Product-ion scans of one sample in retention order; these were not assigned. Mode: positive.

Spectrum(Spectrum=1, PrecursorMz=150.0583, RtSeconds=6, data=[(99.000, 25), (105.031, 72), (128.019, 20), (129.021, 22), (141.027, 20), (146.029, 18), (150.060, 100)])

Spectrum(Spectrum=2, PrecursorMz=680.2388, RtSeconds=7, data=[(163.080, 5), (239.091, 5), (243.105, 3), (337.104, 29), (338.109, 5), (365.134, 100), (365.312, 7), (365.360, 4), (366.143, 27), (387.059, 3), (388.891, 2), (448.233, 3), (489.895, 3), (492.901, 3), (522.012, 2), (542.515, 4), (544.844, 3), (545.415, 4), (548.091, 5), (572.960, 3), (594.757, 4), (603.334, 2), (608.009, 3), (622.031, 9), (625.979, 3), (648.250, 4)])

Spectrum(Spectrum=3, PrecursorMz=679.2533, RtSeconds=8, data=[(127.110, 5), (243.107, 5), (337.101, 48), (337.152, 7), (338.114, 13), (365.133, 100), (366.041, 5), (366.142, 29), (366.930, 3), (381.194, 4), (412.973, 3), (414.359, 6), (415.037, 3), (435.050, 4), (453.023, 3), (471.012, 5), (488.923, 3), (498.962, 5), (537.911, 4), (544.242, 4), (562.046, 4), (563.413, 5), (563.985, 3), (575.623, 3), (598.910, 4), (600.921, 3), (602.896, 4), (606.972, 3), (608.313, 4), (617.028, 3), (622.042, 4), (653.617, 4), (673.735, 6)])

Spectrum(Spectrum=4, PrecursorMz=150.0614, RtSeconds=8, data=[(105.028, 91), (106.034, 29), (121.097, 23), (137.036, 53), (147.962, 37), (150.060, 100)])

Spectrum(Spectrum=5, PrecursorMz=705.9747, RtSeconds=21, data=[(163.089, 7), (336.861, 6), (337.108, 5), (343.030, 6), (365.132, 32), (370.957, 7), (408.017, 6), (411.053, 6), (417.974, 6), (432.946, 6), (456.882, 6), (463.727, 5), (472.922, 4), (479.964, 5), (505.018, 10), (513.332, 9), (516.942, 7), (519.067, 9), (524.967, 7), (559.855, 8), (602.016, 15), (609.220, 8), (622.612, 12), (625.750, 6), (644.009, 100), (644.411, 7), (644.974, 13), (645.012, 19), (660.867, 6), (676.010, 5), (684.995, 5), (705.974, 14)])

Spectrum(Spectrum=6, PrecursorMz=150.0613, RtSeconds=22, data=[(105.032, 100), (128.011, 9), (128.982, 11), (131.990, 14), (139.010, 14), (146.029, 15), (150.061, 86)])

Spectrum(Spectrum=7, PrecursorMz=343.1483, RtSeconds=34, data=[(105.032, 12), (163.073, 100), (164.080, 18), (180.977, 4), (223.055, 6), (235.036, 6), (252.147, 4), (253.072, 4), (285.061, 7), (296.908, 4), (305.084, 4), (307.876, 5), (320.918, 6), (324.995, 6), (336.905, 6), (341.096, 5), (341.247, 4)])

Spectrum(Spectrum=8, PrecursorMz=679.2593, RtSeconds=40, data=[(337.108, 40), (338.115, 7), (362.746, 4), (363.058, 5), (365.136, 100), (366.109, 3), (366.139, 14), (367.133, 7), (374.970, 7), (417.077, 3), (458.071, 3), (473.955, 3), (480.965, 3), (481.943, 4), (488.841, 3), (492.880, 4), (520.138, 4), (581.355, 3), (582.074, 4), (597.133, 3), (622.006, 4), (641.010, 5), (659.027, 4), (661.881, 3)])

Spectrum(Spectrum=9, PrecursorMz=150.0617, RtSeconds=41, data=[(77.033, 23), (80.987, 25), (105.030, 79), (121.021, 14), (122.016, 31), (123.075, 28), (146.998, 24), (150.060, 100)])

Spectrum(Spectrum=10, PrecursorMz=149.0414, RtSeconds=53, data=[(84.956, 16), (94.015, 15), (105.029, 100), (116.964, 11), (130.959, 12)])

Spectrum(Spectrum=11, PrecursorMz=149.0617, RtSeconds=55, data=[(97.490, 3), (105.029, 11), (136.517, 2), (149.058, 100)])

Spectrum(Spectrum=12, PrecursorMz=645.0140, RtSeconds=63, data=[(312.911, 14), (337.109, 79), (366.133, 16), (384.878, 21), (399.138, 34), (437.530, 21), (450.093, 11), (478.988, 14), (487.563, 19), (501.837, 17), (508.968, 20), (514.073, 17), (517.462, 18), (528.910, 14), (540.865, 15), (543.867, 15), (596.904, 11), (600.536, 18), (601.086, 17), (603.034, 11), (607.299, 11), (630.055, 15), (641.974, 12), (645.009, 100)])

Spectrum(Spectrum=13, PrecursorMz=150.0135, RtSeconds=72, data=[(84.955, 25), (88.009, 42), (105.028, 94), (110.972, 23), (146.033, 26), (150.010, 100)])

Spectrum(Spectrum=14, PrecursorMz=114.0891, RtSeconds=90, data=[(91.053, 6), (97.062, 3), (108.953, 4), (114.088, 100)])

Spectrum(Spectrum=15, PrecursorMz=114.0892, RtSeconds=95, data=[(86.056, 5), (90.945, 5), (114.088, 100)])

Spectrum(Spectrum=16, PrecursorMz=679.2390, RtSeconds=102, data=[(183.091, 3), (305.221, 4), (337.107, 46), (338.100, 3), (365.096, 3), (365.139, 100), (366.138, 15), (366.800, 3), (378.030, 6), (403.018, 6), (439.784, 5), (485.853, 3), (504.380, 3), (508.062, 3), (514.753, 2), (520.010, 3), (575.399, 3), (585.086, 2), (599.130, 3), (600.589, 4), (622.074, 3), (623.734, 2)])

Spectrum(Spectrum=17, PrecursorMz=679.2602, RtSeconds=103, data=[(149.058, 7), (337.107, 60), (338.115, 11), (339.094, 4), (353.007, 5), (365.136, 100), (366.134, 27), (367.145, 4), (368.400, 4), (427.852, 6), (460.920, 4), (468.995, 6), (506.897, 5), (543.817, 3), (549.402, 4), (578.453, 5), (590.931, 8), (596.940, 5), (599.015, 4), (611.689, 5), (612.774, 5), (635.980, 5), (637.339, 3), (651.011, 3)])

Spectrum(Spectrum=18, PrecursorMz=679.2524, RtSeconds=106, data=[(233.090, 5), (239.092, 7), (337.102, 28), (337.310, 5), (338.107, 23), (339.111, 5), (339.858, 4), (361.155, 4), (363.319, 4), (365.137, 100), (366.140, 28), (367.138, 12), (373.017, 4), (389.096, 5), (405.987, 9), (438.978, 7), (448.350, 7), (559.916, 8), (562.525, 7), (564.011, 4), (567.946, 5), (622.034, 7), (623.033, 5), (671.677, 4)])

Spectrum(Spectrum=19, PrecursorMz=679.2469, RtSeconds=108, data=[(163.072, 5), (337.106, 60), (338.110, 8), (347.023, 7), (364.227, 7), (365.073, 7), (365.138, 100), (365.359, 6), (366.138, 34), (367.138, 12), (430.946, 8), (460.794, 5), (472.910, 7), (497.731, 4), (516.816, 6), (543.121, 6), (565.794, 9), (576.555, 5), (585.839, 5), (592.899, 7), (595.767, 7), (623.014, 5), (638.935, 5)])

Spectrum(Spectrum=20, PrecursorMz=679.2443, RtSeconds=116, data=[(308.933, 2), (337.106, 41), (338.114, 6), (339.110, 5), (356.956, 2), (365.135, 100), (365.962, 3), (366.142, 24), (366.188, 4), (366.875, 3), (367.140, 3), (383.307, 4), (388.987, 3), (399.073, 3), (437.154, 4), (441.531, 3), (465.421, 4), (496.846, 3), (499.660, 6), (508.757, 3), (509.504, 5), (511.355, 4), (522.112, 3), (551.008, 3), (554.379, 3), (566.767, 2), (583.445, 3), (601.641, 3), (601.874, 3), (609.857, 3), (613.830, 4), (622.042, 3), (629.986, 4)])

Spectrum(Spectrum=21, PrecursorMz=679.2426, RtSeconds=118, data=[(215.994, 6), (267.051, 5), (337.103, 81), (338.110, 5), (365.135, 100), (366.142, 32), (382.112, 4), (389.153, 4), (416.898, 4), (453.331, 5), (459.058, 4), (459.430, 4), (462.731, 3), (476.039, 4), (478.974, 4), (483.918, 3), (549.323, 5), (578.846, 5), (578.989, 5), (622.093, 3), (633.280, 4), (636.819, 6), (641.988, 4)])

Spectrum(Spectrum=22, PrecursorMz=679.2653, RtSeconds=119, data=[(243.101, 2), (300.037, 4), (337.108, 59), (338.108, 26), (338.147, 3), (349.001, 3), (365.135, 100), (366.142, 23), (371.095, 2), (378.180, 3), (399.076, 2), (432.828, 2), (494.964, 3), (499.798, 2), (518.983, 3), (545.946, 3), (554.858, 5), (580.638, 2), (599.277, 3), (622.009, 4)])

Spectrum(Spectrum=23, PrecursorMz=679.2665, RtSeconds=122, data=[(198.012, 3), (247.082, 5), (337.042, 4), (337.102, 59), (338.117, 14), (339.110, 3), (341.088, 5), (365.071, 3), (365.139, 100), (366.137, 37), (367.160, 5), (374.209, 4), (407.052, 4), (421.423, 4), (426.964, 5), (476.080, 5), (517.446, 5), (522.129, 4), (537.982, 3), (543.890, 3), (553.763, 3), (557.914, 6), (564.939, 3), (576.008, 5), (586.834, 3), (591.850, 4), (622.023, 3), (638.778, 3), (644.263, 4)])

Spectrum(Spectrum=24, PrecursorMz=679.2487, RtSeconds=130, data=[(322.987, 3), (337.056, 6), (337.104, 53), (338.105, 15), (358.971, 3), (363.081, 4), (365.137, 100), (366.137, 26), (367.139, 3), (367.172, 5), (388.444, 3), (457.914, 3), (500.135, 3), (547.462, 4), (561.828, 3), (570.893, 4), (589.041, 5), (603.014, 5), (607.011, 4), (622.026, 4), (639.966, 4), (642.385, 6), (670.705, 4)])

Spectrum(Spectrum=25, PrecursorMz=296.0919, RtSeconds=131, data=[(163.076, 5), (165.090, 3), (182.950, 5), (195.025, 5), (215.031, 4), (224.105, 5), (236.069, 16), (237.148, 4), (251.080, 7), (255.039, 4), (257.256, 4), (258.969, 4), (268.057, 3), (277.187, 3), (279.240, 5), (296.092, 100)])

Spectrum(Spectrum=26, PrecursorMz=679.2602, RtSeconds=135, data=[(237.084, 3), (247.082, 4), (337.106, 67), (338.112, 11), (365.136, 100), (366.135, 24), (367.156, 3), (399.083, 4), (457.860, 3), (467.072, 5), (475.076, 3), (504.963, 3), (526.945, 3), (540.960, 4), (554.751, 3), (560.886, 3), (569.980, 3), (574.946, 4), (599.190, 4), (604.886, 3), (606.738, 3), (612.461, 3), (615.146, 3), (619.160, 4), (633.075, 5)])

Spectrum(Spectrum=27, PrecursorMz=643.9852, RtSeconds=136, data=[(149.055, 81), (232.984, 25), (283.024, 19), (284.099, 34), (315.129, 40), (332.040, 42), (334.095, 57), (354.974, 36), (365.137, 23), (382.254, 31), (409.057, 37), (426.417, 22), (453.018, 20), (469.026, 25), (473.813, 29), (481.023, 23), (487.009, 22), (502.142, 27), (503.651, 34), (504.525, 35), (509.888, 28), (513.056, 27), (517.982, 24), (530.021, 35), (531.909, 22), (544.029, 25), (549.947, 28), (554.510, 31), (583.034, 24), (585.091, 20), (596.564, 36), (599.168, 30), (599.933, 20), (602.007, 67), (639.981, 24), (640.995, 100)])

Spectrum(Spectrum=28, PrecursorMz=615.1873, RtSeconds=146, data=[(301.073, 10), (337.105, 100), (338.108, 20), (339.111, 2)])

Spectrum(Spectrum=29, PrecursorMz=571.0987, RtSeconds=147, data=[(279.091, 5), (293.015, 17), (301.073, 100), (301.118, 2), (302.076, 13), (303.068, 6), (311.022, 3)])

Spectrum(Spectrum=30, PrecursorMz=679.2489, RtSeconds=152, data=[(198.082, 2), (261.958, 2), (337.105, 72), (338.104, 9), (354.062, 3), (365.136, 100), (366.139, 33), (367.135, 5), (368.954, 2), (370.035, 4), (395.152, 3), (408.024, 5), (412.928, 2), (467.062, 2), (468.967, 3), (478.181, 3), (478.998, 2), (492.944, 3), (493.951, 3), (497.182, 3), (513.896, 2), (533.984, 3), (550.895, 2), (559.863, 3), (565.105, 3), (568.843, 3), (578.206, 4), (603.692, 4), (619.939, 4), (623.035, 2), (644.091, 3), (658.802, 3), (676.115, 2)])

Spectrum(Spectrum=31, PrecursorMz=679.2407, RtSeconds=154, data=[(204.964, 3), (289.919, 3), (337.105, 32), (338.108, 8), (343.942, 3), (352.869, 6), (355.111, 2), (363.249, 3), (364.271, 4), (365.086, 4), (365.137, 100), (365.693, 2), (366.138, 20), (366.393, 3), (367.138, 4), (368.277, 2), (376.060, 2), (462.864, 3), (484.848, 2), (490.484, 3), (521.521, 4), (548.782, 3), (572.810, 2), (582.905, 3), (582.950, 2), (587.535, 2), (603.263, 2), (611.019, 2), (612.052, 3), (620.972, 3), (622.049, 4), (631.230, 2), (637.746, 4), (648.890, 3)])

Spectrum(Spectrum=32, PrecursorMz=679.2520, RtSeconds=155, data=[(336.193, 2), (337.107, 58), (338.104, 9), (339.116, 3), (365.022, 2), (365.136, 100), (366.109, 5), (366.141, 20), (367.132, 4), (367.163, 2), (368.111, 3), (419.226, 3), (441.000, 2), (474.745, 2), (519.980, 3), (540.318, 2), (584.840, 2), (636.061, 2), (643.202, 3)])

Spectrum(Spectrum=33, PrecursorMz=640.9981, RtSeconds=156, data=[(180.005, 81), (277.012, 40), (277.058, 38), (282.905, 42), (307.952, 46), (325.276, 60), (332.070, 65), (337.092, 100), (354.881, 42), (362.867, 40), (365.150, 44), (439.195, 38), (452.531, 48), (460.476, 46), (466.732, 63), (471.412, 63), (481.001, 48), (481.045, 50), (486.907, 46), (490.147, 42), (497.186, 48), (504.497, 44), (510.906, 35), (522.961, 42), (523.095, 50), (540.005, 42), (546.380, 58), (552.005, 42), (558.538, 42), (562.011, 48), (571.023, 38), (581.284, 71), (602.979, 38), (622.032, 88), (638.075, 60), (638.929, 48)])

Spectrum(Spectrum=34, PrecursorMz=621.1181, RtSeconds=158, data=[(245.931, 3), (287.944, 3), (289.947, 2), (309.953, 2), (331.958, 5), (333.949, 3), (334.097, 3), (337.106, 100), (338.110, 18), (339.109, 2), (373.966, 2), (393.974, 6), (413.984, 5), (415.979, 4), (455.988, 4), (475.994, 3), (477.989, 12), (540.005, 31), (541.009, 4), (558.019, 11)])

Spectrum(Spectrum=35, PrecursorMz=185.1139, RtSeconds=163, data=[(76.926, 5), (79.018, 7), (83.077, 7), (105.931, 5), (127.092, 10), (131.002, 8), (140.027, 6), (140.954, 8), (142.956, 6), (143.964, 6), (145.101, 5), (146.109, 8), (146.956, 5), (148.081, 8), (150.894, 5), (153.954, 19), (159.978, 10), (162.012, 8), (162.052, 9), (163.002, 7), (163.111, 23), (163.938, 11), (169.079, 6), (176.976, 4), (181.125, 5), (185.113, 100)])

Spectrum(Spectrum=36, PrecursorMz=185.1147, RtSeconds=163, data=[(79.013, 5), (107.053, 9), (114.954, 9), (121.093, 4), (123.040, 4), (125.051, 4), (125.990, 5), (133.982, 4), (142.927, 5), (145.107, 5), (154.060, 4), (162.103, 4), (163.114, 11), (167.106, 5), (179.976, 4), (181.007, 4), (181.041, 5), (181.119, 13), (185.113, 100)])

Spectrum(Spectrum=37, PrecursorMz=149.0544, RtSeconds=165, data=[(87.039, 6), (105.032, 11), (110.004, 2), (127.987, 2), (130.999, 2), (141.972, 2), (149.058, 100)])

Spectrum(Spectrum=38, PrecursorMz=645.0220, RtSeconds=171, data=[(149.055, 69), (253.033, 28), (253.106, 31), (267.068, 39), (305.037, 39), (310.961, 28), (328.128, 25), (337.097, 89), (342.873, 32), (357.060, 42), (365.148, 38), (387.969, 28), (393.043, 42), (397.489, 28), (412.032, 31), (455.453, 54), (487.494, 39), (489.041, 28), (499.009, 30), (499.931, 28), (514.967, 31), (535.044, 62), (538.928, 32), (543.094, 39), (545.539, 30), (559.945, 39), (560.260, 32), (577.451, 42), (600.903, 32), (601.587, 34), (603.041, 31), (607.293, 30), (608.312, 37), (609.307, 100), (622.035, 27), (635.044, 30)])

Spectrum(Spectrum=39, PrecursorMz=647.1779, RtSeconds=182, data=[(333.063, 67), (334.065, 24), (335.062, 8), (337.105, 100), (338.110, 17), (339.111, 2), (644.009, 3)])

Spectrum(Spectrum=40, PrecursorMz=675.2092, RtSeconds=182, data=[(80.043, 3), (163.073, 8), (267.159, 3), (333.062, 40), (334.063, 10), (337.105, 22), (364.970, 5), (365.136, 100), (366.138, 24), (375.083, 3), (405.017, 5), (451.068, 4), (471.976, 3), (477.049, 3), (480.060, 3), (489.222, 3), (493.038, 3), (499.534, 3), (514.014, 3), (530.477, 3), (531.994, 5), (553.984, 5), (554.648, 4), (561.424, 3), (561.815, 3), (563.046, 3), (566.950, 3), (573.960, 3), (575.101, 3), (597.012, 3), (615.038, 3), (620.840, 4), (635.032, 3), (651.113, 3), (656.110, 3), (673.071, 4)])

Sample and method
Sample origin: Homo sapiens
Mass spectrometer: maXis
Run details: run type: standard
Dataset: DrugMetabolism
